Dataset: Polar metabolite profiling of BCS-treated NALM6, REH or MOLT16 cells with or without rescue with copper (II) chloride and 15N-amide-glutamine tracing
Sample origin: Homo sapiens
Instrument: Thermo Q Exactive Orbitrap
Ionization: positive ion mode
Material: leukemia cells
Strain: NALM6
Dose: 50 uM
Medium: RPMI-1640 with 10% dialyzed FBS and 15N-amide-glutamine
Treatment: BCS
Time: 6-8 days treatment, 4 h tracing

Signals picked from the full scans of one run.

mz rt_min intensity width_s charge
365.119 10.04 3.2e5 31 -
375.000 10.04 2.7e5 13 -
214.071 10.04 2.5e5 17 -
388.996 10.04 2.2e5 15 -
74.023 10.04 2.0e5 12 -
143.034 10.04 1.8e5 20 -
196.006 10.04 1.6e5 12 -
378.067 10.04 1.5e5 12 -
343.026 10.04 1.2e5 10 -
118.065 10.04 9.7e4 22 -
315.057 10.07 2.4e5 15 -
187.024 10.07 1.9e5 17 -
256.093 10.07 1.6e5 22 -
128.143 10.07 1.3e5 16 -
194.118 10.07 1.3e5 204 -
140.034 10.07 1.1e5 13 -
279.070 10.07 1.0e5 12 -
475.047 10.07 9.5e4 9 -
431.073 10.07 7.9e4 7 -
72.044 10.09 4.0e5 6 -
420.330 10.09 3.6e5 232 -
177.087 10.09 2.0e5 26 -
272.979 10.09 1.9e5 15 -
262.091 10.09 1.6e5 22 -
491.032 10.09 1.6e5 10 -
499.063 10.09 1.6e5 13 -
97.028 10.09 1.5e5 26 -
487.140 10.09 1.3e5 12 -
277.149 10.09 1.1e5 7 -
350.087 10.09 1.0e5 18 -
321.052 10.12 5.4e5 16 -
341.062 10.12 5.3e5 16 -
280.101 10.12 3.5e5 25 -
178.123 10.12 1.1e5 12 -
128.107 10.12 9.9e4 13 -
393.289 10.12 9.6e4 15 -
166.060 10.14 6.1e5 16 -
212.043 10.14 4.9e5 15 -
481.119 10.14 4.4e5 9 -
114.091 10.14 3.9e5 550 -
166.083 10.14 2.9e5 20 -
232.081 10.14 2.5e5 42 -
195.123 10.14 2.2e5 479 -
212.165 10.14 1.8e5 533 -
90.091 10.14 1.6e5 19 -
314.052 10.14 1.4e5 10 -
380.166 10.14 1.4e5 20 -
337.076 10.14 8.6e4 7 -
228.195 10.17 6.5e5 467 -
132.066 10.17 5.6e5 47 -
104.071 10.17 5.5e5 103 -
308.097 10.17 4.8e5 47 -
450.017 10.17 4.2e5 15 -
131.118 10.17 3.1e5 28 -
185.092 10.17 2.2e5 36 -
642.029 10.17 1.9e5 16 -
173.201 10.17 1.7e5 156 -
117.102 10.17 1.6e5 245 -
189.196 10.17 1.5e5 90 -
170.118 10.17 1.3e5 71 -
376.085 10.17 1.3e5 32 -
438.135 10.17 1.1e5 9 -
181.061 10.17 1.1e5 12 -
315.173 10.17 1.1e5 17 -
182.045 10.17 1.0e5 9 -
223.092 10.17 8.3e4 15 -
74.024 10.19 4.1e5 15 -
279.158 10.19 3.7e5 605 -
190.071 10.19 3.4e5 29 -
138.055 10.19 3.2e5 20 -
610.082 10.19 2.4e5 15 -
335.057 10.19 1.9e5 20 -
227.183 10.19 1.8e5 524 -
965.094 10.19 1.6e5 6 -
163.133 10.19 1.6e5 536 -
423.125 10.19 1.5e5 19 -
383.096 10.19 1.5e5 12 -
631.064 10.19 1.4e5 12 -
391.097 10.19 1.1e5 15 -
198.149 10.19 1.1e5 16 -
175.090 10.19 1.1e5 9 -
450.004 10.19 1.0e5 7 -
136.064 10.19 9.7e4 22 -
609.086 10.21 6.2e5 15 -
257.076 10.21 5.0e5 35 -
384.092 10.21 5.0e5 17 -
170.058 10.21 3.2e5 35 -
90.055 10.21 3.1e5 36 -
148.066 10.21 2.9e5 26 -
615.150 10.21 2.8e5 12 -
174.128 10.21 2.3e5 548 -
259.091 10.21 2.3e5 15 -
157.080 10.21 2.1e5 66 -
297.059 10.21 2.0e5 12 -
301.052 10.21 1.8e5 42 -
279.090 10.21 1.7e5 36 -
361.134 10.21 1.6e5 35 -
102.128 10.21 1.5e5 17 -
190.108 10.21 1.4e5 148 -
557.074 10.21 1.3e5 20 -
282.034 10.21 1.3e5 9 -
348.090 10.21 9.7e4 13 -
320.107 10.24 5.6e5 13 -
419.314 10.24 5.4e5 549 -
166.058 10.24 3.1e5 19 -
158.097 10.24 2.8e5 608 -
616.148 10.24 2.2e5 12 -
289.065 10.24 2.1e5 19 -
393.101 10.24 2.1e5 28 -
265.102 10.24 2.0e5 57 -
276.194 10.24 1.8e5 530 -
329.046 10.24 1.4e5 48 -
202.071 10.24 1.3e5 41 -
174.998 10.24 1.3e5 13 -
160.007 10.24 1.1e5 7 -
178.159 10.24 8.7e4 19 -
260.052 10.26 6.3e5 13 -
106.050 10.26 6.1e5 39 -
204.086 10.26 5.3e5 16 -
235.056 10.26 3.4e5 28 -
76.039 10.26 2.1e5 34 -
171.005 10.26 2.0e5 9 -
366.082 10.26 2.0e5 22 -
324.058 10.26 1.8e5 10 -
188.056 10.26 1.7e5 26 -
192.987 10.26 1.6e5 6 -
200.056 10.26 1.6e5 39 -
460.203 10.26 1.5e5 35 -
189.087 10.26 1.5e5 22 -
380.117 10.26 1.3e5 16 -
166.051 10.26 1.3e5 13 -
147.092 10.26 1.1e5 25 -
447.071 10.26 1.0e5 10 -
266.086 10.29 6.0e5 37 -
433.038 10.29 5.6e5 19 -
324.091 10.29 5.5e5 23 -
239.066 10.29 5.4e5 31 -
209.077 10.29 5.1e5 29 -
184.083 10.29 3.6e5 34 -
352.099 10.29 3.2e5 19 -
173.056 10.29 3.2e5 28 -
420.097 10.29 3.0e5 10 -
255.008 10.29 2.9e5 20 -
126.019 10.29 2.8e5 16 -
85.028 10.29 2.7e5 26 -
305.096 10.29 2.6e5 25 -
307.064 10.29 2.5e5 23 -
309.092 10.29 2.5e5 19 -
194.066 10.29 2.4e5 42 -
292.101 10.29 2.3e5 16 -
415.079 10.29 2.2e5 16 -
413.024 10.29 2.2e5 13 -
239.148 10.29 2.2e5 533 -
303.081 10.29 2.1e5 35 -
473.031 10.29 2.0e5 19 -
143.045 10.29 1.9e5 28 -
286.054 10.29 1.8e5 17 -
245.065 10.29 1.7e5 45 -
118.050 10.29 1.6e5 23 -
274.040 10.29 1.6e5 15 -
327.006 10.29 1.5e5 537 -
172.060 10.29 1.5e5 39 -
103.039 10.29 1.5e5 20 -
125.076 10.29 1.4e5 32 -
215.055 10.29 1.3e5 12 -
274.091 10.29 1.3e5 19 -
89.071 10.29 1.3e5 28 -
425.040 10.29 1.1e5 7 -
451.049 10.31 5.9e5 17 -
410.072 10.31 5.9e5 17 -
211.045 10.31 5.4e5 15 -
360.112 10.31 5.3e5 17 -
255.064 10.31 5.0e5 12 -
215.066 10.31 4.8e5 17 -
193.034 10.31 4.2e5 12 -
319.075 10.31 3.9e5 17 -
348.068 10.31 3.8e5 20 -
277.115 10.31 3.5e5 17 -
216.050 10.31 3.5e5 17 -
400.087 10.31 3.3e5 13 -
335.096 10.31 3.0e5 25 -
462.054 10.31 2.8e5 19 -
429.058 10.31 2.8e5 19 -
235.030 10.31 2.7e5 15 -
100.039 10.31 2.6e5 22 -
444.043 10.31 2.4e5 16 -
258.060 10.31 2.4e5 32 -
445.097 10.31 2.3e5 16 -
246.060 10.31 2.1e5 45 -
287.086 10.31 2.1e5 19 -
406.096 10.31 1.8e5 23 -
253.066 10.31 1.8e5 29 -
298.076 10.31 1.8e5 12 -
172.024 10.31 1.6e5 20 -
110.024 10.31 1.5e5 17 -
415.027 10.31 1.5e5 16 -
197.006 10.31 1.5e5 12 -
275.075 10.31 1.5e5 38 -
432.041 10.31 1.5e5 17 -
380.098 10.31 1.4e5 16 -
